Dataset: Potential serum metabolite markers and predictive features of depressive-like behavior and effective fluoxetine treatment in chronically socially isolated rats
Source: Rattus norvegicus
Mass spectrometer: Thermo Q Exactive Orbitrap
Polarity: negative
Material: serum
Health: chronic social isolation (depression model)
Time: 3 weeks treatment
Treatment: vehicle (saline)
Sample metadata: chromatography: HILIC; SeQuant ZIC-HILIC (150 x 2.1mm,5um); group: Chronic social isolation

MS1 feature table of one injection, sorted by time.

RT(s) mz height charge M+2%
733 176.031 1.4e5 - -
733 201.089 1.2e5 - -
733 256.092 1.1e5 - -
733 216.024 8.2e4 - -
733 161.995 6.8e4 - -
733 262.054 6.2e4 - -
733 171.078 6.1e4 - -
733 203.961 5.3e4 - -
733 111.021 5.2e4 - -
733 197.056 3.4e4 - -
733 175.026 2.2e4 - -
733 100.005 2.1e4 - -
733 191.057 2.0e4 - -
733 233.155 1.6e4 - -
736 189.014 2.8e5 - -
736 66.010 8.2e4 - -
736 250.093 5.4e4 - -
736 176.021 4.9e4 - -
736 308.099 4.8e4 - -
736 142.052 2.5e4 - -
736 102.021 1.9e4 - -
736 160.063 1.6e4 - -
736 324.093 1.6e4 - -
736 112.042 1.4e4 - -
736 80.975 1.2e4 - -
740 216.049 2.8e5 1 -
740 200.018 2.2e5 - -
740 88.041 1.4e5 - -
740 222.000 1.4e5 - -
740 247.094 1.2e5 - -
740 173.069 7.1e4 - -
740 219.099 6.0e4 - -
740 115.005 5.2e4 - -
740 242.115 5.1e4 - -
740 205.029 3.9e4 - -
740 136.038 3.0e4 - -
740 154.013 2.8e4 - -
740 119.018 2.7e4 - -
740 218.964 2.3e4 - -
740 173.083 1.6e4 - -
740 77.016 1.3e4 - -
743 89.028 2.7e5 - -
743 387.114 9.0e4 - -
743 357.974 2.1e4 - -
743 165.057 1.2e4 - -
743 145.943 1.0e4 - -
743 162.021 9.3e3 - -
746 128.961 1.3e5 - -
746 129.977 9.7e4 - -
746 89.048 7.1e4 - -
746 172.959 4.2e4 - -
746 247.043 4.1e4 - -
746 384.935 3.0e4 - -
746 360.974 1.9e4 - -
746 92.929 1.6e4 - -
746 452.922 1.5e4 - -
746 277.054 1.5e4 - -
746 172.987 1.2e4 - -
746 194.104 9.5e3 - -
746 428.961 8.3e3 - -
746 168.029 7.9e3 - -
750 162.078 3.6e5 - -
750 201.039 2.5e5 - -
750 132.869 2.4e5 - -
750 269.088 2.3e5 1 -
750 307.115 9.0e4 1 -
750 230.065 3.9e4 - -
750 146.984 3.6e4 - -
750 292.987 2.9e4 - -
750 204.049 1.5e4 - -
750 238.950 1.3e4 - -
750 159.870 1.2e4 - -
750 197.964 1.0e4 - -
750 158.979 1.0e4 - -
753 227.104 1.9e5 1 -
753 134.866 1.6e5 - -
753 136.864 7.0e4 - -
753 351.057 2.8e4 - -
753 307.064 1.9e4 - -
753 295.091 1.5e4 - -
753 148.981 1.2e4 - -
753 89.041 1.2e4 - -
756 281.107 3.1e4 - -
756 154.949 1.7e4 - -
756 119.948 1.6e4 - -
756 858.456 1.3e4 - -
756 175.006 8.8e3 - -
760 89.022 3.3e5 - -
760 185.057 3.3e5 - -
760 86.000 2.1e5 - -
760 225.050 1.9e5 - -
760 141.068 8.9e4 - -
760 400.112 5.3e4 - -
760 171.948 3.3e4 - -
760 300.193 3.2e4 - -
760 378.051 2.9e4 - -
760 69.009 1.4e4 - -
760 433.236 8.0e3 - -
763 131.090 2.3e5 - -
763 286.102 4.5e4 - -
763 115.005 3.9e4 - -
763 354.151 2.1e4 - -
763 229.953 1.8e4 - -
763 329.108 1.4e4 - -
763 77.016 1.3e4 - -
763 161.023 1.2e4 - -
763 68.014 9.6e3 - -
763 150.993 8.2e3 - -
766 133.015 4.4e5 - -
766 175.073 4.1e5 - -
766 147.031 3.7e5 - -
766 175.087 3.7e5 - -
766 132.081 2.7e5 - -
766 157.063 2.7e5 - -
766 237.084 2.6e5 - -
766 149.047 2.5e5 1 -
766 220.094 1.6e5 - -
766 568.243 1.5e5 - -
766 210.066 1.3e5 - -
766 105.020 1.1e5 - -
766 439.153 1.0e5 - -
766 114.057 8.4e4 - -
766 264.120 7.8e4 - -
766 632.205 6.4e4 - -
766 320.018 6.2e4 - -
766 243.968 5.2e4 - -
766 212.063 4.9e4 - -
766 232.047 4.9e4 - -
766 258.050 4.9e4 - -
766 361.022 4.8e4 - -
766 302.032 4.5e4 - -
766 187.043 4.3e4 - -
766 152.003 4.0e4 - -
766 144.031 3.6e4 - -
766 590.194 3.1e4 - -
766 274.013 2.8e4 - -
766 100.935 2.4e4 - -
766 234.044 2.1e4 - -
766 429.124 1.7e4 - -
766 124.042 1.5e4 - -
766 564.330 1.4e4 - -
766 802.561 1.2e4 - -
766 85.005 9.5e3 - -
769 75.009 4.3e5 - -
769 126.937 3.1e5 - -
769 286.060 2.2e5 1 4
769 71.014 1.3e5 - -
769 310.063 9.2e4 - -
769 221.013 8.2e4 - -
769 284.125 2.6e4 - -
769 171.042 2.4e4 - -
769 134.001 1.7e4 - -
769 166.015 1.7e4 - -
769 457.236 1.3e4 - -
769 191.011 1.0e4 - -
769 293.099 1.0e4 - -
769 163.041 9.6e3 - -
769 132.076 8.6e3 - -
773 101.025 3.2e5 - -
773 89.048 6.1e4 - -
773 280.028 2.6e4 - -
773 130.063 9.9e3 - -
773 308.996 7.9e3 - -
776 61.988 3.8e5 - -
776 269.088 2.0e5 - -
776 181.030 1.6e5 - -
776 832.876 2.5e4 2 -
776 529.754 1.7e4 2 -
776 94.926 9.2e3 - -
776 177.013 8.3e3 - -
779 268.086 1.6e5 - -
779 282.036 1.0e5 - -
779 98.908 2.1e4 - -
779 293.049 1.3e4 - -
779 269.026 8.0e3 - -
783 401.215 4.4e5 1 -
783 303.131 1.6e5 - -
783 296.086 1.2e5 - -
783 549.167 5.9e4 - -
783 178.073 3.8e4 - -
783 135.972 3.4e4 - -
783 364.074 2.9e4 - -
783 266.088 2.8e4 - -
783 423.198 2.5e4 - -
783 117.930 1.7e4 - -
783 140.012 1.2e4 - -
783 115.022 9.9e3 - -
786 86.000 2.3e5 - -
786 233.078 2.2e5 - -
786 230.997 7.1e4 - -
786 89.003 5.2e4 - -
786 216.099 4.2e4 - -
786 138.032 3.3e4 - -
786 255.060 2.4e4 - -
786 178.881 2.3e4 - -
789 71.014 1.4e5 - -
789 131.047 1.2e5 - -
789 88.013 5.7e4 - -
789 220.008 4.1e4 - -
789 309.130 2.2e4 - -
